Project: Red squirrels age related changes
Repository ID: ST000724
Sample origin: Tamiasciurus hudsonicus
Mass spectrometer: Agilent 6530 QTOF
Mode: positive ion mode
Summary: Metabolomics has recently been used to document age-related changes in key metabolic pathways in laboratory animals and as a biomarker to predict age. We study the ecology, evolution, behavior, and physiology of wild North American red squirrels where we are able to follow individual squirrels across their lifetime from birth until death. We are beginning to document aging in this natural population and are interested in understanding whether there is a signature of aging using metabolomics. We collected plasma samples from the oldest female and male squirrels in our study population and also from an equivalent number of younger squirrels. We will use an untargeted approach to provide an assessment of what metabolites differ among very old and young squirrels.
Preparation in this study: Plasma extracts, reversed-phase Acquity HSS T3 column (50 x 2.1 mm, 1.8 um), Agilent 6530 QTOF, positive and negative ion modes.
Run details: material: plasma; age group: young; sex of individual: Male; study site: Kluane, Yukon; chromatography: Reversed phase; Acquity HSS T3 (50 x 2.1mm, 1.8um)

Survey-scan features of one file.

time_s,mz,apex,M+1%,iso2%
571,239.127,3.9e3,-,-
571,199.131,3.0e3,-,-
573,225.111,4.5e3,14,-
575,481.263,1.7e4,24,6
575,476.307,7.1e3,28,-
575,459.281,4.6e3,26,-
575,141.091,3.0e3,-,-
576,181.084,4.5e3,-,-
578,276.127,5.6e3,-,-
582,795.873,3.2e3,99,-
584,244.192,3.6e3,-,-
585,220.098,5.8e3,-,-
585,242.079,4.2e3,18,-
586,232.098,6.0e3,19,-
586,220.097,5.3e3,-,-
586,213.110,3.5e3,-,-
589,253.117,7.6e3,-,-
589,172.133,3.5e3,-,-
589,231.134,3.3e3,-,-
590,215.139,6.3e3,-,-
591,269.147,5.5e3,18,19
591,227.126,3.8e3,-,-
592,241.105,6.5e3,-,-
593,195.063,5.4e3,-,-
593,155.107,3.3e3,-,-
596,195.101,5.7e3,-,-
603,186.149,3.4e3,-,-
605,199.129,7.3e3,-,-
610,199.096,3.4e3,-,-
612,213.111,3.7e3,-,-
612,235.097,3.1e3,-,-
614,525.289,1.3e4,24,6
614,520.333,5.7e3,29,-
614,503.305,4.1e3,24,-
615,107.071,1.7e4,5,-
615,89.061,9.1e3,5,-
615,180.159,3.2e3,-,-
615,101.097,3.5e3,-,-
617,207.159,4.2e3,-,-
617,197.080,1.8e4,9,-
